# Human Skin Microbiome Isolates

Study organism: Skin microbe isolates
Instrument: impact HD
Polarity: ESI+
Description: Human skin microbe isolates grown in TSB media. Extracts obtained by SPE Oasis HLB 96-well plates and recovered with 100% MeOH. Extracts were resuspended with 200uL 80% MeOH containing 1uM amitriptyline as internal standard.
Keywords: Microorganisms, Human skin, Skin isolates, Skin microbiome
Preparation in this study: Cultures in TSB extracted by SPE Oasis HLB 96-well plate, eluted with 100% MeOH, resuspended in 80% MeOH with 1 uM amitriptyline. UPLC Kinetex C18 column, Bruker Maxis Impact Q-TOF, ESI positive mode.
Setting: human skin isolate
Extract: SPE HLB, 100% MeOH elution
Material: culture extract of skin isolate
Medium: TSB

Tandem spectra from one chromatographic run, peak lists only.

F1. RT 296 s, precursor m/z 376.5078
112.9646 <10>
130.9762 <29>
148.9885 <36>
167.0003 <9>
211.0613 <29>
223.0332 <24>
224.0329 <6>
255.2180 <38>
256.2236 <13>
279.0975 <6>
319.1220 <11>
320.1321 <8>
333.1776 <9>
343.1625 <20>
344.1676 <8>
358.1880 <100>
359.1879 <16>
360.1893 <9>

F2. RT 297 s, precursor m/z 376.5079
130.9768 <38>
148.9881 <32>
154.9915 <9>
167.0023 <10>
202.9796 <9>
211.0608 <43>
211.1307 <10>
223.0302 <25>
255.2205 <35>
319.1228 <14>
343.1637 <26>
344.1678 <10>
358.1877 <100>
359.1904 <32>

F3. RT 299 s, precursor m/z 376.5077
93.0400 <8>
107.0574 <9>
130.9760 <40>
132.0774 <21>
148.0519 <14>
148.9888 <61>
154.9933 <10>
166.9565 <10>
166.9992 <19>
211.0600 <19>
223.0325 <25>
231.1413 <8>
255.2169 <22>
256.2215 <9>
269.2321 <18>
319.1288 <18>
333.1834 <12>
343.1620 <49>
344.1687 <10>
358.1877 <100>
359.1931 <21>
361.1870 <8>

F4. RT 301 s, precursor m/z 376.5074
130.9765 <38>
132.0780 <8>
148.9885 <18>
166.9597 <7>
166.9996 <8>
169.0035 <6>
179.0725 <8>
205.0208 <10>
211.0581 <34>
223.0339 <36>
255.2193 <17>
269.2321 <8>
319.1279 <19>
343.1603 <11>
358.1882 <100>
359.1883 <16>
360.1956 <8>
374.3168 <10>

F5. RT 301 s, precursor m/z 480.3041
69.0347 <6>
81.0387 <5>
83.0539 <7>
95.0572 <5>
109.0708 <5>
111.0925 <5>
121.0756 <7>
130.9771 <6>
149.1087 <5>
166.1441 <5>
308.2843 <11>
313.2631 <11>
339.2816 <100>
340.2834 <29>
341.2838 <5>

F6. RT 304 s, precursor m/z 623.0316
125.9654 <4>
269.9235 <5>
289.9331 <7>
291.9258 <5>
331.9436 <11>
333.9393 <4>
351.9511 <9>
353.9469 <4>
373.9561 <5>
393.9639 <22>
395.9586 <4>
413.9712 <14>
415.9663 <14>
455.9832 <21>
457.9791 <6>
475.9897 <21>
477.9856 <36>
540.0038 <99>
541.0067 <10>
558.0149 <30>
623.0316 <100>

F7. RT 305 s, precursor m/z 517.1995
184.0537 <27>
337.1980 <4>
355.2099 <4>
515.3745 <4>
517.1974 <100>

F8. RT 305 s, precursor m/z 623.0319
269.9246 <5>
287.9350 <5>
289.9326 <8>
290.9146 <4>
329.9472 <5>
331.9450 <14>
351.9514 <9>
353.9471 <6>
373.9567 <5>
393.9641 <24>
395.9578 <4>
413.9695 <17>
415.9669 <14>
455.9821 <21>
457.9788 <6>
475.9902 <23>
477.9857 <40>
540.0038 <100>
541.0084 <10>
558.0163 <36>
623.0316 <100>

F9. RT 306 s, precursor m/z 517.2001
104.0780 <2>
171.0415 <1>
184.0535 <10>
355.2043 <2>
504.3450 <1>
515.2727 <1>
517.1981 <100>

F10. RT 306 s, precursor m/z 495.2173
105.0053 <46>
106.0087 <4>
130.9785 <1>
154.9931 <4>
171.0408 <5>
184.0557 <2>
195.0665 <3>
211.0622 <10>
212.0625 <2>
331.1335 <2>
347.1955 <2>
373.1709 <3>
374.1814 <2>
422.1494 <2>
439.1526 <17>
440.1578 <4>
441.1624 <2>
478.2180 <6>
479.2188 <3>
493.2802 <1>
493.3095 <2>
495.2162 <100>

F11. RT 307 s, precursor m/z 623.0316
125.9655 <4>
269.9252 <5>
287.9370 <4>
289.9312 <7>
290.9158 <4>
291.9251 <5>
311.9365 <4>
329.9494 <4>
331.9434 <13>
351.9524 <9>
353.9471 <5>
373.9564 <5>
393.9641 <24>
413.9710 <15>
415.9665 <14>
455.9825 <20>
457.9793 <5>
475.9891 <22>
477.9855 <38>
540.0037 <100>
541.0078 <10>
558.0154 <33>
623.0312 <89>

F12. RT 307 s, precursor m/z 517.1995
148.9883 <4>
184.0534 <16>
267.0513 <3>
283.2529 <4>
355.2079 <3>
407.1416 <3>
461.1357 <20>
462.1396 <4>
517.2000 <100>

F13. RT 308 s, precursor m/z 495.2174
105.0053 <59>
148.9874 <3>
154.9946 <4>
171.0418 <16>
172.0422 <3>
173.0567 <6>
195.0649 <4>
211.0615 <15>
239.0874 <3>
347.1951 <4>
373.1770 <7>
374.1847 <3>
383.0836 <3>
439.1556 <27>
440.1601 <11>
478.2130 <8>
479.2171 <4>
493.2168 <4>
493.3118 <18>
495.2175 <100>

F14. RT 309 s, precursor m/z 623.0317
269.9233 <4>
287.9352 <4>
289.9317 <6>
290.9168 <4>
291.9279 <5>
331.9440 <12>
351.9506 <10>
373.9586 <4>
393.9636 <25>
395.9603 <4>
413.9709 <16>
415.9660 <14>
455.9829 <19>
457.9777 <6>
475.9888 <26>
477.9852 <41>
540.0037 <100>
541.0063 <10>
558.0143 <33>
623.0315 <98>

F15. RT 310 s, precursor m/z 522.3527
97.0731 <8>
104.0796 <20>
124.9713 <8>
148.9886 <8>
176.9727 <7>
177.0642 <6>
184.0534 <100>
185.0582 <9>
194.9850 <13>
269.0285 <5>
319.2066 <5>
327.2851 <14>
407.2080 <11>
409.2249 <6>
504.3441 <10>
519.2755 <5>
519.3324 <22>
520.3375 <13>
522.3582 <24>

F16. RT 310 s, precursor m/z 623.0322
125.9658 <5>
269.9238 <5>
287.9344 <4>
289.9304 <6>
290.9150 <5>
291.9263 <4>
311.9387 <4>
331.9441 <13>
333.9389 <4>
351.9512 <8>
353.9480 <5>
373.9560 <4>
393.9644 <25>
395.9603 <5>
413.9705 <13>
415.9664 <16>
455.9835 <20>
457.9801 <6>
475.9896 <23>
477.9850 <39>
540.0036 <100>
541.0087 <10>
558.0152 <33>
623.0316 <93>

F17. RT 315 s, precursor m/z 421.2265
98.9479 <30>
105.0066 <12>
112.9648 <16>
125.9649 <12>
130.9773 <100>
146.9593 <59>
148.9880 <50>
167.0045 <38>
189.0615 <12>
203.0246 <13>
221.0384 <26>
321.1324 <84>
322.1383 <16>
393.9729 <14>
419.1800 <24>
421.2234 <49>

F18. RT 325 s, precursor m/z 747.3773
195.0649 <2>
211.0614 <3>
285.1372 <1>
315.0945 <1>
340.1969 <1>
353.1491 <1>
354.1559 <1>
371.1623 <1>
461.2094 <1>
462.2161 <1>
489.2784 <2>
517.2734 <1>
518.2827 <3>
519.2797 <1>
520.2960 <1>
534.2752 <1>
535.2870 <1>
536.2891 <1>
537.2996 <3>
538.3033 <1>
567.2543 <1>
568.2845 <2>
569.2866 <1>
583.2518 <1>
584.2603 <1>
691.3118 <3>
692.3185 <1>
730.3732 <3>
731.3819 <1>
747.3773 <100>

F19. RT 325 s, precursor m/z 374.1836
133.0407 <5>
148.0684 <4>
149.0727 <29>
150.0762 <4>
165.0671 <3>
195.0635 <6>
211.0596 <5>
212.0654 <4>
223.0363 <3>
267.0977 <4>
276.1057 <3>
283.2522 <13>
292.1168 <4>
318.1138 <3>
322.1297 <3>
328.1385 <3>
330.1369 <5>
335.6551 <4>
342.1549 <5>
344.1523 <16>
344.6518 <6>
346.1504 <15>
346.6519 <4>
349.6677 <24>
350.1679 <12>
350.6699 <3>
357.1789 <5>
357.6862 <6>
358.1682 <82>
358.6715 <49>
359.1686 <15>
359.6715 <9>
365.6806 <50>
366.1817 <28>
366.6835 <10>
374.1835 <100>

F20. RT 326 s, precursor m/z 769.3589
509.4532 <3>
510.4539 <3>
515.2167 <2>
516.2281 <1>
540.2676 <2>
543.2482 <1>
556.2593 <7>
557.2645 <3>
558.2742 <15>
559.2814 <5>
560.2798 <1>
574.2739 <8>
575.2734 <1>
576.2731 <1>
590.2717 <3>
591.2648 <2>
606.2456 <1>
696.2874 <1>
751.3489 <12>
752.3544 <31>
753.3591 <11>
754.3570 <6>
767.3375 <1>
769.3600 <100>

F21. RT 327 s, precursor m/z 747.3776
195.0650 <3>
211.0616 <3>
285.1346 <1>
294.1851 <1>
315.0943 <1>
340.1953 <1>
353.1454 <1>
371.1620 <1>
372.1673 <1>
461.2112 <1>
462.2175 <1>
489.2810 <1>
517.2745 <1>
518.2819 <2>
519.2847 <1>
520.2970 <1>
534.2777 <2>
535.2847 <1>
536.2924 <1>
537.3002 <3>
538.3029 <1>
566.2537 <1>
568.2834 <3>
569.2834 <1>
583.2572 <1>
584.2603 <1>
691.3131 <2>
692.3165 <1>
730.3745 <2>
731.3784 <1>
732.3727 <1>
747.3769 <100>

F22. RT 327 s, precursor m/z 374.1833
121.0374 <2>
130.9779 <2>
148.0665 <4>
148.9908 <2>
149.0733 <23>
167.0011 <2>
195.0632 <3>
211.0593 <6>
223.0350 <3>
283.2518 <2>
285.0806 <2>
300.0963 <2>
316.1215 <3>
328.1385 <2>
330.1384 <4>
336.1525 <2>
337.6524 <4>
342.1553 <6>
342.6588 <5>
344.1575 <10>
344.6587 <5>
345.1553 <2>
346.1521 <8>
349.6680 <19>
350.1705 <9>
350.6766 <2>
357.1852 <4>
357.6804 <3>
358.1703 <100>
358.6703 <37>
359.1690 <17>
359.6735 <5>
365.6813 <35>
366.1823 <21>
366.6826 <5>
374.1830 <66>

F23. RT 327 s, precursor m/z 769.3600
217.0280 <1>
455.2081 <1>
509.4504 <7>
510.4565 <2>
515.2205 <2>
540.2626 <2>
543.2576 <2>
556.2606 <8>
557.2659 <3>
558.2770 <8>
559.2789 <6>
560.2774 <2>
574.2679 <7>
575.2739 <1>
590.2783 <2>
695.2827 <2>
696.2886 <1>
751.3500 <12>
752.3553 <24>
753.3579 <16>
754.3591 <5>
755.3528 <1>
769.3597 <100>

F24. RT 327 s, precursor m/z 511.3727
135.0569 <7>
161.0397 <11>
163.0564 <17>
164.0551 <7>
178.0654 <56>
179.0529 <8>
181.0262 <11>
189.0351 <9>
191.0516 <6>
206.0625 <100>
207.0635 <13>
224.0744 <74>
225.0762 <13>
233.0784 <5>
234.0610 <43>
235.0632 <12>
236.0755 <5>
251.0883 <8>
252.0728 <76>
253.0753 <12>
256.2507 <8>
309.2686 <14>
311.2874 <12>
336.2093 <7>
341.2944 <40>
342.2971 <8>
364.2020 <24>
365.2051 <12>
455.1958 <10>
508.3215 <10>
509.3114 <46>

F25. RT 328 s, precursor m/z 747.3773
195.0645 <4>
211.0630 <4>
212.0688 <1>
285.1370 <1>
294.1856 <1>
315.0940 <1>
316.0967 <1>
353.1488 <1>
354.1485 <1>
371.1652 <1>
462.2220 <1>
489.2766 <2>
490.2765 <1>
517.2744 <2>
518.2815 <2>
519.2855 <1>
520.2942 <2>
534.2784 <1>
535.2794 <1>
536.2953 <1>
537.2994 <3>
538.3104 <1>
539.3006 <1>
566.2480 <1>
567.2543 <1>
568.2850 <3>
569.2851 <1>
583.2559 <1>
584.2552 <1>
673.3020 <1>
691.3102 <3>
692.3157 <1>
730.3711 <3>
731.3729 <1>
732.3829 <1>
747.3776 <100>

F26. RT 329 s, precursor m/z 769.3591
95.0564 <3>
427.1442 <17>
428.1468 <6>
455.1951 <4>
509.4499 <14>
510.4525 <9>
556.2635 <4>
558.2790 <8>
575.2715 <5>
751.3562 <4>
752.3626 <19>
754.3992 <4>
769.3579 <100>

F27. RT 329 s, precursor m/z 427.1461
95.0590 <3>
97.0759 <2>
109.0742 <2>
130.9760 <2>
132.0765 <2>
171.0413 <3>
309.2697 <66>
310.2703 <8>
311.2791 <4>
324.3205 <5>
425.3410 <2>
427.1449 <100>

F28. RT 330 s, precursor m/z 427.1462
95.0531 <7>
97.0720 <4>
99.0151 <3>
133.0589 <3>
171.0435 <9>
309.2674 <67>
310.2711 <16>
311.2834 <4>
324.3201 <4>
427.1458 <100>

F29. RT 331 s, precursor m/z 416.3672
95.0562 <2>
119.0584 <2>
246.9695 <1>
283.2514 <34>
284.2524 <9>
285.2600 <1>
297.2679 <100>
298.2705 <22>
299.2710 <3>
358.1809 <1>
416.3662 <9>

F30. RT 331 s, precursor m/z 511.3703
161.0407 <9>
163.0541 <7>
178.0660 <29>
181.0260 <5>
206.0626 <44>
207.0686 <11>
208.0767 <4>
224.0759 <29>
234.0608 <37>
235.0619 <9>
251.0871 <3>
252.0724 <50>
253.0719 <15>
283.2528 <7>
311.2838 <100>
312.2866 <19>
313.2852 <4>
336.2103 <4>
341.2989 <6>
364.1999 <9>
508.3293 <3>
509.3115 <27>
509.4553 <5>

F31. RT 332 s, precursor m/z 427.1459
171.0395 <4>
309.2675 <29>
310.2689 <4>
311.2806 <3>
425.2049 <4>
427.1457 <100>

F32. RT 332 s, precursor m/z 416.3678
71.0524 <1>
81.0387 <1>
95.0567 <1>
253.1090 <1>
283.2503 <78>
284.2545 <14>
285.2592 <2>
297.2673 <100>
298.2711 <26>
299.2721 <3>
358.1859 <2>
416.3669 <12>

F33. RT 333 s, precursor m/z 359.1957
105.0416 <4>
109.0372 <3>
110.9987 <3>
117.0451 <2>
119.0583 <2>
120.0630 <2>
125.0175 <2>
133.0765 <8>
134.0834 <4>
138.9970 <47>
140.0011 <6>
140.9918 <2>
143.0627 <2>
147.0566 <6>
149.0733 <2>
153.0139 <27>
153.0503 <5>
154.0182 <4>
155.0098 <2>
161.0750 <13>
162.0823 <26>
163.0847 <5>
165.0159 <3>
167.0308 <3>
167.0675 <3>
178.0554 <2>
179.0303 <3>
180.0394 <4>
181.0455 <2>
193.0490 <7>
195.0650 <100>
196.0688 <11>
197.0614 <5>
247.0658 <2>
343.1642 <11>
344.1624 <3>

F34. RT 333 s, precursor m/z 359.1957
105.0418 <6>
109.0371 <3>
133.0772 <13>
134.0846 <3>
138.9973 <57>
139.0352 <3>
140.0015 <6>
143.0615 <3>
147.0570 <7>
148.0649 <3>
153.0150 <36>
154.0176 <3>
161.0725 <17>
162.0809 <21>
163.0860 <8>
167.0307 <5>
167.0683 <4>
179.0314 <6>
180.0400 <5>
193.0487 <13>
195.0651 <100>
196.0684 <14>
197.0638 <5>
315.1296 <4>
343.1610 <16>

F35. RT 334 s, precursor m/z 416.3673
283.2514 <100>
284.2542 <17>
297.2671 <37>
298.2715 <12>
416.3675 <9>

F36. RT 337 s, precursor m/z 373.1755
133.0758 <12>
135.0565 <5>
138.9972 <52>
147.0563 <8>
149.0732 <17>
150.0797 <7>
150.9989 <3>
153.0151 <31>
153.0504 <4>
154.0158 <6>
159.0581 <4>
160.0660 <5>
161.0748 <20>
162.0817 <28>
163.0528 <6>
163.0862 <5>
167.0319 <5>
167.0687 <3>
177.0706 <10>
178.0253 <4>
178.0777 <14>
179.0875 <11>
180.0404 <3>
180.0916 <4>
181.0477 <11>
191.0333 <7>
191.0881 <6>
193.0502 <10>
195.0652 <100>
196.0692 <16>
197.0613 <4>
209.0461 <7>
259.0622 <4>
330.1541 <3>
358.1504 <5>
373.1761 <40>

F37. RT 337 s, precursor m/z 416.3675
70.0319 <2>
88.0445 <3>
114.0640 <6>
119.0563 <3>
132.0770 <74>
133.0822 <5>
136.9068 <2>
150.0893 <7>
195.0654 <2>
267.1077 <2>
283.2518 <24>
284.2520 <5>
297.2668 <4>
311.2831 <100>
312.2873 <25>
313.2935 <2>
373.1707 <2>
416.3668 <30>

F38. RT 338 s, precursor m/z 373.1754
105.0413 <4>
119.0610 <5>
121.0744 <4>
131.0596 <4>
133.0765 <15>
135.0560 <4>
138.9972 <48>
140.0016 <4>
147.0578 <7>
149.0728 <20>
150.0796 <12>
153.0142 <35>
153.0509 <4>
159.0596 <5>
160.0656 <5>
161.0738 <23>
162.0819 <35>
163.0501 <5>
163.0855 <5>
167.0322 <6>
177.0707 <13>
178.0784 <15>
179.0861 <17>
180.0383 <5>
181.0485 <10>
191.0327 <7>
191.0875 <6>
193.0495 <13>
195.0651 <100>
196.0693 <13>
197.0646 <5>
209.0452 <7>
259.0644 <5>
311.2824 <6>
358.1497 <5>
373.1743 <36>

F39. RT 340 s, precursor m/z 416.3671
70.0312 <3>
88.0446 <3>
95.0556 <2>
114.0650 <8>
132.0771 <83>
133.0796 <5>
150.0880 <7>
153.0198 <2>
195.0660 <2>
251.0316 <2>
283.2524 <5>
297.2702 <4>
311.2486 <2>
311.2839 <100>
312.2863 <28>
313.2891 <2>
416.3673 <32>

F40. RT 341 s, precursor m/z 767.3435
395.1588 <100>
396.1619 <22>
397.1599 <5>
398.2391 <14>
399.2402 <3>
413.1674 <4>
414.1708 <2>
509.4557 <8>
510.4573 <2>
